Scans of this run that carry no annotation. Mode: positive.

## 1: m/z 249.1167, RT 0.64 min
249.117 <999>  161.064 <107>  163.035 <103>  207.055 <98>  205.021 <76>  189.042 <75>  183.074 <68>  233.066 <68>
225.072 <57>  145.010 <56>  173.081 <46>  239.026 <46>  126.043 <44>  138.037 <44>

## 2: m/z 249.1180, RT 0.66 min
249.117 <999>  227.102 <163>  163.028 <107>  161.064 <92>  225.067 <91>  233.077 <78>  207.052 <56>  132.100 <53>
165.067 <53>  189.043 <49>  194.978 <41>  217.881 <38>  231.025 <38>  156.976 <37>

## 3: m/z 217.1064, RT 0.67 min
173.085 <999>  155.069 <909>  99.046 <618>  166.908 <599>  105.047 <581>  194.994 <563>  174.083 <418>  111.042 <400>

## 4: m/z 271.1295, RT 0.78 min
271.130 <999>  251.081 <156>  181.043 <80>  183.079 <71>  89.059 <66>  163.024 <61>  233.070 <59>  250.125 <59>
127.050 <50>  249.115 <49>  174.067 <48>  161.063 <42>  207.055 <42>  188.933 <39>

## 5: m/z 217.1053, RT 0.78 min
217.107 <999>  173.075 <184>  127.075 <162>  130.999 <116>  174.069 <116>  199.019 <113>  199.088 <110>  111.044 <101>
144.080 <89>  79.049 <83>  151.935 <80>  105.970 <77>  155.070 <74>  194.932 <64>

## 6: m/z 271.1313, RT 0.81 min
271.130 <999>  161.066 <131>  207.054 <97>  218.106 <91>  233.067 <84>  139.055 <82>  183.073 <79>  117.039 <68>
122.039 <67>  225.958 <62>  175.027 <59>  185.106 <59>  95.083 <56>  123.121 <56>

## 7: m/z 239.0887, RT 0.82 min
239.088 <999>  214.932 <172>  87.045 <112>  168.923 <94>  89.060 <91>  206.914 <89>  229.977 <89>  113.964 <83>
193.924 <76>  207.034 <76>  208.932 <70>  215.913 <68>  117.932 <65>  203.017 <63>

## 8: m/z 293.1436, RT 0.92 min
293.144 <999>  189.046 <122>  207.052 <118>  251.072 <109>  279.925 <87>  227.955 <82>  249.115 <80>  163.030 <78>
277.097 <76>  194.138 <69>  264.094 <67>  149.938 <65>  181.038 <64>  283.920 <62>

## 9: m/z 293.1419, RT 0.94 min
293.143 <999>  193.143 <322>  89.060 <312>  251.082 <282>  181.037 <218>  139.054 <161>  166.090 <154>  128.071 <137>
168.925 <127>  232.061 <124>  183.078 <121>  169.944 <117>  82.960 <114>  98.988 <114>

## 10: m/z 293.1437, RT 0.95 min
293.144 <999>  193.139 <125>  277.099 <108>  251.080 <91>  163.031 <72>  161.067 <68>  207.053 <68>  271.177 <66>
267.914 <57>  164.039 <54>  145.015 <53>  271.118 <51>  171.143 <50>  148.052 <49>

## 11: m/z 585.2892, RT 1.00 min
583.295 <999>  585.292 <653>  525.285 <43>  526.303 <33>

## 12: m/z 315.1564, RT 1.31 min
315.157 <999>  89.059 <132>  133.084 <119>  251.074 <112>  207.050 <84>  187.036 <79>  188.105 <78>  218.066 <76>
255.244 <75>  145.016 <72>  183.079 <72>  249.121 <71>  218.093 <68>  181.035 <66>

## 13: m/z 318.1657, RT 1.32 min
318.167 <999>  156.143 <90>  102.067 <68>  146.087 <56>  316.162 <56>  129.044 <48>  89.071 <42>  135.942 <38>
192.945 <37>  208.060 <37>  277.975 <37>  249.039 <35>  285.062 <35>  147.013 <34>

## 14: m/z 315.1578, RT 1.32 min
315.158 <999>  207.055 <375>  163.022 <208>  233.070 <192>  186.165 <159>  155.971 <138>  171.130 <138>  251.083 <132>
256.896 <119>  137.013 <111>  228.943 <111>  161.066 <108>  269.925 <108>  249.952 <103>

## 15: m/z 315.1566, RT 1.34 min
315.156 <999>  233.065 <122>  207.053 <87>  189.046 <78>  181.036 <76>  210.125 <74>  313.219 <65>  161.064 <58>
210.998 <57>  205.081 <55>  221.146 <55>  230.049 <55>  183.079 <51>  164.035 <50>

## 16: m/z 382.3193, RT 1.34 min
183.150 <999>  156.137 <474>  199.129 <108>  184.150 <95>  367.226 <72>  293.192 <68>  202.132 <63>  150.986 <62>
220.131 <58>  310.347 <51>  334.143 <50>  306.833 <48>  109.026 <47>  85.063 <45>

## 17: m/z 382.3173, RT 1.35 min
183.149 <999>  156.140 <292>  293.193 <127>  184.150 <116>  199.136 <57>  198.081 <51>  248.837 <38>  345.173 <36>
205.082 <34>  109.064 <34>  185.151 <34>  357.967 <33>  103.040 <32>  331.892 <30>

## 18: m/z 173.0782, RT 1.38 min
173.080 <999>  145.076 <899>  161.046 <599>  116.001 <436>  123.079 <354>  137.072 <345>  138.069 <327>  136.064 <318>
126.998 <309>  132.003 <309>  154.079 <309>  155.082 <291>  97.993 <272>  103.005 <263>

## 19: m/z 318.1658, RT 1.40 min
318.166 <999>  89.060 <212>  133.085 <191>  155.102 <176>  129.029 <105>  269.894 <80>  266.083 <77>  251.075 <75>
253.989 <75>  299.855 <75>  80.054 <71>  159.050 <71>  189.076 <71>  204.947 <71>

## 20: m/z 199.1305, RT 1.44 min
199.131 <999>  176.972 <581>  174.974 <180>  135.943 <168>  114.972 <138>  90.947 <126>  128.946 <98>  183.151 <98>
169.970 <86>  154.988 <77>  181.123 <75>  151.966 <72>  116.923 <68>  126.076 <61>

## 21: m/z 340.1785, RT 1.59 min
340.181 <999>  332.238 <82>  284.920 <72>  338.166 <70>  89.057 <64>  320.099 <64>  165.002 <59>  286.843 <57>
222.103 <55>  272.878 <55>  153.018 <54>  153.057 <54>  261.896 <54>  296.988 <52>

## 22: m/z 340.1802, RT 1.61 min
340.179 <999>  133.088 <156>  177.110 <142>  258.880 <132>  283.177 <103>  185.920 <96>  121.000 <94>  314.370 <94>
167.145 <89>  338.235 <89>  284.024 <84>  331.230 <84>  155.015 <79>  317.078 <79>

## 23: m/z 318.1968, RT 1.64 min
89.059 <999>  133.087 <438>  124.082 <251>  262.249 <251>  175.092 <237>  206.045 <196>  195.123 <182>  142.094 <178>
102.067 <164>  274.909 <164>  295.879 <160>  168.107 <146>  226.948 <146>  203.125 <137>

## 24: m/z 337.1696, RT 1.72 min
337.169 <999>  89.061 <189>  133.084 <183>  163.030 <139>  166.091 <129>  177.118 <100>  332.004 <90>  86.040 <87>
134.079 <83>  184.081 <83>  144.077 <81>  174.071 <81>  106.077 <77>  259.164 <77>

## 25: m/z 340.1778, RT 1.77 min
340.178 <999>  338.170 <63>  90.063 <58>  133.088 <46>  144.059 <38>  146.104 <29>  210.114 <28>  189.043 <27>
304.880 <27>  338.671 <27>  328.187 <26>  173.077 <25>  214.051 <25>  128.098 <25>

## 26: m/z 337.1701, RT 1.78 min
337.170 <999>  207.052 <315>  144.075 <228>  177.109 <112>  315.147 <112>  89.060 <97>  139.042 <78>  145.015 <78>
251.078 <78>  186.935 <77>  277.878 <77>  108.956 <70>  205.091 <70>  229.835 <68>

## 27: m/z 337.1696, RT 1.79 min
337.169 <999>  133.083 <145>  166.095 <74>  335.181 <67>  331.219 <65>  207.052 <59>  199.139 <58>  251.083 <57>
321.112 <57>  155.106 <55>  163.026 <53>  188.099 <51>  166.175 <50>  189.095 <48>

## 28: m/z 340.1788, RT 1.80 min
340.178 <999>  338.170 <71>  133.089 <51>  89.060 <42>  187.093 <30>  251.242 <25>  139.115 <21>  289.930 <21>
331.204 <19>  318.929 <19>  230.093 <18>  316.381 <18>  83.087 <17>  102.067 <17>

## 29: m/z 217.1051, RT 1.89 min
217.106 <999>  211.950 <190>  92.901 <149>  183.910 <132>  147.983 <111>  187.924 <99>  120.978 <95>  179.962 <74>
208.087 <74>  212.175 <50>

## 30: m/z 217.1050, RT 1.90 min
217.106 <999>  125.985 <141>  213.918 <127>  83.051 <99>  144.982 <95>  151.936 <92>  178.042 <81>  149.984 <74>

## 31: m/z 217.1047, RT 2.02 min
217.104 <999>  151.929 <181>  155.069 <120>  174.950 <106>  160.917 <103>  179.112 <103>  148.982 <99>  212.953 <99>
132.952 <96>  170.960 <79>  194.943 <75>  211.954 <51>

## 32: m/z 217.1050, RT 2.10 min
217.107 <999>  133.926 <226>  175.980 <189>  154.949 <170>  156.107 <155>  80.044 <137>  155.068 <127>  162.058 <127>
186.934 <118>  192.960 <113>  203.939 <90>  111.045 <75>

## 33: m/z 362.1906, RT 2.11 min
362.191 <999>  133.086 <76>  144.076 <34>  89.058 <31>  360.184 <26>  359.695 <24>  307.806 <17>  326.147 <15>
350.023 <14>  226.865 <13>  294.997 <13>  155.068 <13>  291.176 <12>  214.118 <12>

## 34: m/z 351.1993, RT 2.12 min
123.119 <999>  144.073 <945>  133.087 <892>  89.058 <883>  84.079 <633>  303.046 <562>  243.151 <455>  188.106 <419>
250.160 <384>  348.852 <375>  107.067 <357>  124.077 <330>  102.065 <312>  233.830 <312>

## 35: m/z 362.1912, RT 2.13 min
362.192 <999>  177.111 <59>  161.063 <54>  304.927 <44>  89.060 <41>  320.050 <40>  359.680 <40>  360.690 <38>
160.044 <35>  165.021 <35>  178.117 <33>  111.072 <30>  327.199 <30>  80.053 <29>

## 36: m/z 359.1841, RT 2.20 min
359.180 <999>  89.059 <570>  207.056 <222>  144.076 <184>  133.085 <172>  251.084 <160>  166.092 <141>  174.070 <113>
277.091 <106>  319.874 <90>  195.092 <87>  178.211 <85>  337.663 <82>  177.111 <80>

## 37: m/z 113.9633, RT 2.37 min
90.948 <999>  113.965 <858>  100.942 <201>  102.965 <171>  108.956 <51>

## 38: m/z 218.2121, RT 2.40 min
218.213 <999>  84.959 <75>  155.007 <73>  106.085 <66>  157.963 <66>  132.997 <53>

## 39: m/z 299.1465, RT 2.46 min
299.146 <999>  168.067 <77>  109.064 <67>  159.081 <64>  238.994 <60>  255.911 <59>  130.066 <57>  133.065 <57>
185.023 <55>  107.085 <54>  87.100 <52>  174.993 <52>  165.084 <47>  176.957 <47>

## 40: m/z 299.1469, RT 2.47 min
299.146 <999>  281.115 <128>  102.094 <113>  297.228 <113>  133.083 <107>  158.095 <104>  271.963 <104>  177.161 <97>
153.949 <88>  196.112 <82>  83.084 <79>  178.949 <79>  163.111 <55>

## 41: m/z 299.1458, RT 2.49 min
299.147 <999>  173.030 <119>  241.138 <108>  109.105 <105>  216.123 <97>  107.055 <91>  275.252 <89>  283.158 <83>
201.988 <77>  225.185 <77>  281.132 <77>  185.070 <75>  297.234 <66>  83.050 <64>

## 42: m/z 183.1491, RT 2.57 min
156.136 <999>  183.147 <907>  159.968 <694>  97.970 <269>  141.960 <166>  113.964 <150>  85.067 <111>  179.980 <111>
131.973 <103>  173.078 <86>  137.095 <83>  151.027 <80>  177.980 <78>  149.979 <75>

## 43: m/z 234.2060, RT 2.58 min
234.204 <999>  186.182 <380>  118.089 <104>  173.079 <83>  88.076 <76>  169.082 <68>  199.932 <66>  210.936 <64>

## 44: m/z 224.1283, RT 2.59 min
224.129 <999>  194.081 <200>  150.094 <119>  196.096 <95>  148.077 <64>  110.101 <63>  207.209 <61>  165.114 <58>
177.983 <55>  148.058 <53>  202.930 <45>  183.114 <39>  152.099 <27>

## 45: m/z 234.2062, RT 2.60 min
234.204 <999>  186.182 <242>  187.189 <104>  169.947 <79>  141.097 <63>  144.958 <59>  204.948 <43>

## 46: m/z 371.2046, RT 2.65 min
371.205 <999>  179.071 <61>  369.165 <61>  369.345 <61>  169.087 <56>  171.102 <56>  133.087 <54>  262.186 <50>
147.116 <48>  190.135 <47>  209.123 <47>  241.188 <46>  180.044 <44>  291.186 <44>

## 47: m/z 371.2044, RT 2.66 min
371.206 <999>  369.145 <363>  369.181 <193>  223.069 <98>  295.109 <90>  202.116 <84>  274.116 <82>  336.188 <76>
284.113 <74>  111.042 <72>  219.085 <70>  171.012 <68>  231.053 <66>  317.201 <66>

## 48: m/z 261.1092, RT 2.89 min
261.108 <999>  137.135 <79>  213.976 <58>  113.057 <54>  214.158 <50>  88.074 <48>

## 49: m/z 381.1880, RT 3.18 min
381.190 <999>  321.175 <479>  171.135 <198>  259.125 <145>  124.110 <142>  119.139 <136>  361.201 <136>  233.076 <117>
379.122 <114>  89.054 <111>  378.713 <111>  335.190 <109>  138.140 <106>  378.975 <106>

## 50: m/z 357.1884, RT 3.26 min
357.189 <999>  355.241 <128>  179.144 <33>  295.016 <32>  137.136 <24>  145.107 <19>  132.107 <18>  336.935 <18>
135.118 <18>  151.123 <17>  161.131 <16>  355.187 <16>  91.052 <15>  353.692 <15>

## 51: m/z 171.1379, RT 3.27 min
171.139 <999>  89.940 <82>  157.044 <58>

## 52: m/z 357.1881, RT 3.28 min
357.188 <999>  355.244 <151>  239.166 <14>  355.190 <14>  216.095 <13>  355.149 <13>  107.084 <12>  179.144 <12>
207.056 <11>  219.208 <11>  111.082 <10>  97.104 <10>  277.010 <10>  187.060 <10>

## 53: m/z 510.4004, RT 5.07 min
255.232 <999>  256.235 <202>  227.201 <60>  89.058 <41>  508.295 <37>

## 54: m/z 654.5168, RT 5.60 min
283.263 <999>  654.514 <662>  284.267 <185>  311.296 <119>  133.087 <118>  609.462 <110>  177.113 <62>  651.408 <59>
157.124 <49>  312.295 <46>  89.059 <45>  87.043 <41>  309.269 <32>

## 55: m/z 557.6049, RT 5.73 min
557.605 <999>  319.275 <83>  499.576 <35>  554.590 <27>  133.143 <16>  89.098 <15>  95.126 <13>  301.253 <10>
107.116 <9>  555.096 <9>  555.605 <9>  81.106 <8>  455.523 <8>  513.561 <8>

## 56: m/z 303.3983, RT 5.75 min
81.068 <999>  95.126 <535>  81.104 <446>  135.139 <330>  121.152 <285>  145.161 <271>  133.157 <244>  119.138 <242>
91.094 <210>  149.197 <203>  95.089 <193>  93.107 <179>  79.087 <172>  147.178 <155>

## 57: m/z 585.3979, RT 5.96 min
585.396 <999>  583.378 <23>  171.137 <21>  522.397 <20>  109.102 <17>  413.225 <11>  191.189 <11>  131.082 <11>
175.136 <10>  81.071 <9>  201.027 <9>  309.249 <9>  314.251 <9>  195.141 <9>

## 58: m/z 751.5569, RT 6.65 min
227.200 <999>  199.169 <933>  228.203 <127>  200.173 <108>

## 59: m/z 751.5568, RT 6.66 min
199.169 <999>  227.200 <987>  228.204 <139>  200.172 <122>  171.138 <37>  255.231 <35>

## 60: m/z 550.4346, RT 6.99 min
311.295 <999>  312.299 <140>  225.125 <53>  550.437 <37>

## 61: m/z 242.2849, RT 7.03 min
242.286 <999>  85.102 <129>  209.882 <129>

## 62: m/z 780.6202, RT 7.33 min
780.618 <999>  227.201 <310>  228.203 <52>  255.232 <51>  199.169 <27>  367.362 <16>  229.206 <14>  283.266 <12>
311.288 <10>

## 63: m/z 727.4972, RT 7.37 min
727.495 <999>  501.304 <171>  227.200 <42>  502.308 <41>  228.200 <21>  473.274 <21>  319.135 <17>  725.531 <16>
724.544 <16>  443.309 <12>  457.279 <11>  427.428 <9>  723.555 <8>  413.247 <8>

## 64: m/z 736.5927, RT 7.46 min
736.592 <999>  227.200 <369>  228.203 <64>  367.356 <26>  255.233 <20>  311.293 <17>  283.260 <16>  143.107 <12>
199.173 <12>

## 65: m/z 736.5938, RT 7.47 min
736.593 <999>  227.200 <385>  228.206 <45>  199.168 <31>  255.233 <28>  311.293 <18>  368.360 <17>  143.104 <15>
733.515 <13>  367.358 <12>

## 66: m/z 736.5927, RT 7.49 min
736.595 <999>  227.201 <242>  228.205 <67>  311.295 <65>  143.106 <61>  199.171 <36>  255.235 <35>  283.267 <28>
171.137 <27>  733.494 <22>  256.234 <22>  117.092 <18>  733.973 <13>  89.060 <12>

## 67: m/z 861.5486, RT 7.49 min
163.111 <999>  527.302 <510>  471.237 <503>  415.176 <397>  255.232 <395>  227.200 <369>  581.238 <276>  637.302 <237>
219.174 <229>  528.303 <211>  149.059 <201>  164.115 <149>  693.361 <138>  675.348 <136>

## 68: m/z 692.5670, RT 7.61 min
692.567 <999>  227.201 <343>  228.202 <74>  414.301 <61>  311.292 <42>  143.107 <33>  255.226 <21>  215.184 <20>
199.169 <19>  171.137 <15>  158.081 <15>  299.265 <14>  144.108 <14>  173.131 <13>

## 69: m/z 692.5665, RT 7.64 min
692.564 <999>  227.200 <376>  414.300 <139>  228.204 <110>  311.290 <58>  255.234 <49>  216.149 <44>  279.128 <44>
313.280 <35>  312.291 <34>  143.108 <33>  415.316 <28>  469.322 <27>  231.179 <26>

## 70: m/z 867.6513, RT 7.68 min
227.200 <999>  255.231 <990>  256.235 <159>  228.203 <149>  98.984 <113>  311.293 <52>  171.137 <50>  435.360 <43>
267.172 <36>

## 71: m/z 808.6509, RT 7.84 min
808.651 <999>  255.232 <197>  227.200 <135>  283.261 <58>  352.177 <49>  311.294 <41>  199.169 <25>  256.234 <22>
228.204 <20>  284.268 <20>  334.169 <17>  288.159 <16>  805.541 <13>  806.649 <12>

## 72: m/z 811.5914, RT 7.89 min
811.590 <999>  809.649 <670>  808.646 <67>  199.169 <55>  309.279 <46>  310.286 <31>  200.172 <26>  334.164 <22>
807.643 <22>

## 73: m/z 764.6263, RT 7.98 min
764.626 <999>  227.203 <182>  255.231 <148>  228.205 <30>  256.238 <21>  199.168 <11>  311.297 <8>  283.264 <8>

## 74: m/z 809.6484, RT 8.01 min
809.647 <999>  311.293 <30>  284.267 <30>  312.297 <26>  283.264 <19>  805.691 <11>  806.631 <10>  227.201 <8>
89.058 <7>  806.698 <6>  807.547 <6>  805.590 <5>

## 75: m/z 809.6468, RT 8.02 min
809.649 <999>  283.264 <34>  311.293 <28>  284.266 <25>  199.169 <13>  806.695 <12>  805.693 <10>  312.297 <10>
255.232 <9>  421.402 <8>  807.589 <6>  553.404 <6>

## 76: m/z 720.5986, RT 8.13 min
720.598 <999>  227.200 <170>  255.231 <155>  256.235 <33>  228.202 <16>  395.388 <15>  288.124 <14>  283.266 <14>
326.154 <9>  717.484 <9>  346.185 <8>  184.072 <7>  387.307 <7>  199.169 <7>

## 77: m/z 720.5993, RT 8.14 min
720.597 <999>  227.201 <172>  255.230 <163>  256.232 <35>  283.262 <31>  395.389 <23>  199.169 <22>  228.198 <17>
309.272 <17>  279.160 <10>  133.092 <9>  184.072 <9>  345.182 <8>  157.116 <8>

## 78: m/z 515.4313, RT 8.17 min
227.201 <999>  228.202 <154>  494.494 <146>  199.168 <64>  495.498 <64>  255.233 <62>  512.503 <61>  270.279 <56>

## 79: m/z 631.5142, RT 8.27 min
227.200 <999>  255.232 <980>  256.236 <164>  228.203 <149>  283.263 <32>

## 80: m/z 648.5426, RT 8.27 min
227.201 <999>  255.232 <924>  256.234 <145>  228.204 <125>  648.539 <123>  283.264 <54>  199.167 <39>

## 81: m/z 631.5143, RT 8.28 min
255.231 <999>  227.200 <982>  256.235 <161>  228.203 <122>  283.262 <45>  199.169 <31>

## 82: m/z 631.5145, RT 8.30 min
255.231 <999>  227.200 <994>  228.204 <150>  256.235 <136>  199.170 <73>  283.263 <67>

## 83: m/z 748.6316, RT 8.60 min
748.631 <999>  227.201 <181>  283.263 <143>  309.278 <118>  255.233 <91>  746.615 <38>  228.206 <33>  310.288 <28>
284.267 <27>  256.232 <24>  745.535 <17>  278.144 <17>  89.060 <10>  550.174 <8>

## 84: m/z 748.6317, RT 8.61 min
748.629 <999>  227.201 <321>  309.278 <146>  283.263 <128>  255.233 <94>  228.205 <50>  310.283 <50>  746.618 <41>
284.266 <26>  311.291 <18>  256.235 <18>  199.172 <18>  278.135 <14>  469.312 <11>

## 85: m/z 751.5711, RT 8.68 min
751.570 <999>  227.201 <38>  749.644 <23>  309.278 <17>  748.635 <17>  551.395 <15>  255.228 <12>  748.531 <12>
228.203 <10>  469.320 <8>  133.093 <7>  312.287 <7>  108.089 <7>  239.163 <6>

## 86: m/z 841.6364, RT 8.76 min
841.638 <999>  837.689 <46>  283.263 <44>  255.231 <41>  284.266 <40>  256.236 <30>  838.682 <23>  311.293 <20>
227.201 <17>  312.297 <11>  228.205 <10>  285.270 <7>  839.662 <6>

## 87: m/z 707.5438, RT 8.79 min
707.544 <999>  704.603 <135>  705.603 <61>  704.553 <45>  322.167 <23>  283.265 <21>  227.201 <20>  462.280 <15>
286.147 <14>  255.233 <11>  434.293 <11>  323.170 <10>  574.408 <9>  190.123 <9>

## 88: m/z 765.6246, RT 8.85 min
765.621 <999>  311.291 <19>  312.295 <11>  283.267 <11>  313.299 <8>  481.351 <6>  309.265 <6>  763.512 <6>
763.415 <5>  284.265 <5>

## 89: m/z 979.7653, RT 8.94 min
283.263 <999>  284.266 <166>  255.232 <152>  311.294 <143>

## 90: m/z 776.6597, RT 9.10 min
776.661 <999>  255.232 <206>  309.278 <168>  283.260 <74>  227.199 <72>  311.294 <67>  310.282 <57>  774.646 <52>
256.235 <40>  312.299 <37>  228.203 <19>  773.600 <18>  284.268 <16>  117.094 <14>

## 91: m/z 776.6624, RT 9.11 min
776.663 <999>  255.232 <357>  309.278 <203>  227.201 <80>  774.652 <79>  283.264 <66>  311.296 <54>  256.232 <47>
312.300 <38>  310.281 <26>  773.557 <23>  307.291 <18>  497.341 <17>  774.520 <15>

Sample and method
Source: Homo sapiens
Instrument: maXis
Study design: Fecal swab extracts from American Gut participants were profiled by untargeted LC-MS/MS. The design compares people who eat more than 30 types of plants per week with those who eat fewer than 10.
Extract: 90% ethanol-water
Material: feces (swab extract)
Project: AMG Veg 500 09222016
Repository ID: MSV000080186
